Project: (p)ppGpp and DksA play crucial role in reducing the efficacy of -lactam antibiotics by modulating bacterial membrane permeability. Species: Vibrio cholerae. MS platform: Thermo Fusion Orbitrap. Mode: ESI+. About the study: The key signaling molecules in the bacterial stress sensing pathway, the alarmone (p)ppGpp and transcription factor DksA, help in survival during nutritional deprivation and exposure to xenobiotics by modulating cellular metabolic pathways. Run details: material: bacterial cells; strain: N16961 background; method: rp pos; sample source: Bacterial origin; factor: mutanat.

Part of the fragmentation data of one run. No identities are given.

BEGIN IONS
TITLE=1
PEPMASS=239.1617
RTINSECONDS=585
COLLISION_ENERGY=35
239.163 100
193.160 7
187.835 3
175.148 5
119.086 8
93.070 7
81.070 6
72.899 4
52.906 4
END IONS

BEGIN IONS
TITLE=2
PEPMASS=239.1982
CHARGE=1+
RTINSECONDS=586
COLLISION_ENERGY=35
239.199 100
161.109 7
119.086 7
81.070 9
80.948 6
79.951 8
END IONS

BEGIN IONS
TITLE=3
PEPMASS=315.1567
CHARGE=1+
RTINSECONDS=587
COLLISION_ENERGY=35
315.158 100
254.248 10
244.969 8
188.827 6
156.001 6
155.875 7
145.945 7
141.082 6
95.086 7
92.925 6
92.907 6
86.097 6
65.082 5
61.982 6
54.028 7
END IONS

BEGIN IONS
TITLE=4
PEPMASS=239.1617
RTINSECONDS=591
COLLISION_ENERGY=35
239.163 100
207.184 16
170.042 15
119.086 17
81.070 16
53.995 12
51.943 13
END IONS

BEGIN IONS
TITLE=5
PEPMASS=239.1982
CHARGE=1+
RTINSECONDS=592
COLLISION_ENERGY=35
239.199 100
221.117 11
209.969 6
197.188 6
193.123 8
150.871 6
119.086 10
111.892 7
108.068 6
67.054 7
57.070 12
55.055 6
END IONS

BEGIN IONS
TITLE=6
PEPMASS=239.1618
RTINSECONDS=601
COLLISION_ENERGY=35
239.162 100
137.097 13
107.961 13
89.060 12
85.063 13
75.886 13
69.070 14
67.055 16
57.070 16
END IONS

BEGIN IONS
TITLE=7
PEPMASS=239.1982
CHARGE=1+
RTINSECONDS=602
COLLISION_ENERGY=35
239.199 100
233.730 7
137.097 8
106.080 8
95.086 10
81.070 8
79.055 8
END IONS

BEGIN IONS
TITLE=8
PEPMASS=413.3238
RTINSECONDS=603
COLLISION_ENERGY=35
413.325 100
375.202 1
303.888 1
155.065 1
132.037 1
115.087 1
104.113 1
95.086 1
77.880 1
75.064 1
70.065 1
END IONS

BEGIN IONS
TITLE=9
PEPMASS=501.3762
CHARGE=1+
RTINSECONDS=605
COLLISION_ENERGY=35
501.378 100
END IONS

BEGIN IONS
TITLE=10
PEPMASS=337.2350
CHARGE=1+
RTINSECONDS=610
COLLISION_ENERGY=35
337.236 100
308.902 7
76.039 5
54.079 4
END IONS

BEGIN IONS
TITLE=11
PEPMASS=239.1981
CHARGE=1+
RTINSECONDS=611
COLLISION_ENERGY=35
239.199 100
180.055 8
149.038 8
91.055 13
81.070 11
60.090 8
END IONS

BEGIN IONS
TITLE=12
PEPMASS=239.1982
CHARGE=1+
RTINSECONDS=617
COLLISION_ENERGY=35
239.199 100
109.101 9
95.881 9
84.899 10
81.070 13
76.002 9
56.030 8
END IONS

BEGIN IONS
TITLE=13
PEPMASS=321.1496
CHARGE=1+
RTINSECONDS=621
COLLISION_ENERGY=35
127.115 100
57.043 83
END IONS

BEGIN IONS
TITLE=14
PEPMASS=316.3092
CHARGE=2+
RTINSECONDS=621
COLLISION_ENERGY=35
493.480 27
492.477 100
450.431 9
436.415 6
433.403 6
394.367 4
377.341 5
321.277 2
316.310 21
140.144 31
84.081 3
58.066 73
END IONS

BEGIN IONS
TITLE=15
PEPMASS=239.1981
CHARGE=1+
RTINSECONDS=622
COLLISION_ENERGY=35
239.199 100
153.815 8
95.086 12
69.038 8
67.055 13
57.070 8
END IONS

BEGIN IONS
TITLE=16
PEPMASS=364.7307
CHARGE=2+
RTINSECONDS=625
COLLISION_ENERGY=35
686.418 15
685.414 36
450.204 18
449.199 100
448.188 6
447.184 15
432.192 7
431.189 32
429.173 6
393.173 8
392.918 5
375.163 11
348.327 9
311.191 5
293.179 9
228.979 13
210.969 35
192.958 21
172.953 19
154.942 47
136.932 48
71.086 5
END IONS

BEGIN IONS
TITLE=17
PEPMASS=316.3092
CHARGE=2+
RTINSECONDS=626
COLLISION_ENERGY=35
493.480 31
492.477 100
450.429 9
436.414 6
433.404 5
394.366 4
377.340 4
321.278 3
316.310 23
141.147 2
140.144 29
59.069 2
58.066 75
END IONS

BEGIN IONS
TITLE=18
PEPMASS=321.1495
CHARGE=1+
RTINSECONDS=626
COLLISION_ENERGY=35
321.148 100
256.943 67
212.483 58
177.055 65
82.438 68
80.262 57
52.389 60
51.532 60
END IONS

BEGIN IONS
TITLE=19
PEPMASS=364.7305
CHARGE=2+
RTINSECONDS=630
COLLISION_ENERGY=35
686.417 16
685.414 42
463.215 8
450.203 11
449.235 6
449.200 100
448.188 5
447.184 14
432.195 5
431.188 30
429.174 9
393.173 6
375.162 10
313.207 5
293.180 8
228.979 13
210.969 38
192.958 20
172.953 21
154.942 40
136.932 47
58.065 8
END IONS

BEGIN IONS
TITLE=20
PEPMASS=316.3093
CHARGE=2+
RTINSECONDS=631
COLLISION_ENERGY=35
493.480 30
492.477 100
451.434 2
450.430 9
436.413 5
433.402 4
394.366 5
377.340 4
321.277 3
316.310 21
141.147 2
140.144 32
58.066 78
END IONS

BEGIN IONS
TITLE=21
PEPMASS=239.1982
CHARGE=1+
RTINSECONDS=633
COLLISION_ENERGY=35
239.199 100
109.102 15
89.111 10
81.925 12
81.070 11
72.984 14
67.055 14
END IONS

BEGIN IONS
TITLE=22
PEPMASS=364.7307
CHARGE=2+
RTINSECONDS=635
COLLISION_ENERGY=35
686.418 15
685.414 39
450.204 16
449.199 100
448.187 15
447.182 20
431.189 33
429.173 20
393.172 7
375.161 9
293.179 14
286.312 7
228.979 12
210.969 37
197.984 8
192.958 23
173.534 9
172.953 17
154.942 38
136.932 54
58.065 9
57.070 7
END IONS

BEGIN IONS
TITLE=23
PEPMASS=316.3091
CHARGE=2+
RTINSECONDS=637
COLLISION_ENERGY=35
518.493 3
493.480 26
492.477 100
451.432 2
450.430 10
437.414 2
436.414 6
433.402 4
394.365 2
377.339 4
338.303 2
321.277 4
316.310 25
284.296 4
140.144 30
106.086 6
88.076 3
81.070 3
58.066 80
END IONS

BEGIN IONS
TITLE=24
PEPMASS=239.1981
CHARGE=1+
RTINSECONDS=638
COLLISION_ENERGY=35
239.199 100
204.940 14
136.988 12
99.923 13
76.008 14
END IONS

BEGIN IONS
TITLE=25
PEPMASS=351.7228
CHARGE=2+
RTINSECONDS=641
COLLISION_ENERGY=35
660.403 13
659.400 32
501.229 8
450.201 12
449.199 100
431.189 23
393.172 9
375.163 9
236.745 7
228.979 13
210.969 35
208.175 9
197.579 7
192.958 16
172.953 28
154.942 49
136.931 41
126.709 8
88.079 7
76.059 9
74.097 8
69.720 9
END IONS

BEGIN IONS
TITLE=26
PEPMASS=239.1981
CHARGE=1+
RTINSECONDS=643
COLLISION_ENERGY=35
239.199 100
145.877 13
113.060 39
105.114 15
85.970 13
81.070 20
53.899 12
END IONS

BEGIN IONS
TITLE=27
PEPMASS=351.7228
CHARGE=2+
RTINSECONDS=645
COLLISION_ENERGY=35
660.402 11
659.399 32
463.215 9
450.203 15
449.199 100
432.193 6
431.188 25
421.168 12
375.162 9
330.323 6
228.979 11
210.969 38
197.985 7
192.958 18
191.716 6
179.974 7
173.529 8
172.953 18
154.942 53
136.932 58
132.653 5
74.097 8
END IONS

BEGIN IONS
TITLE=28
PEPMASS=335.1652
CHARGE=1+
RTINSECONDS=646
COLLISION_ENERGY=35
316.311 68
185.821 66
74.097 100
END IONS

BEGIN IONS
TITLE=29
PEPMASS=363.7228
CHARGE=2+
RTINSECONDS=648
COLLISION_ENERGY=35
683.397 4
461.200 7
448.187 20
447.184 100
430.176 10
429.173 51
373.146 4
311.191 6
293.179 10
228.979 8
210.969 18
197.984 6
192.958 13
179.974 4
174.948 3
172.953 8
161.963 3
154.942 18
142.027 6
136.932 21
84.081 9
58.065 4
END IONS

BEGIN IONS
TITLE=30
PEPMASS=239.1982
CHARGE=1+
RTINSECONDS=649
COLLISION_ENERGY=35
239.199 100
118.026 15
58.993 20
57.070 17
END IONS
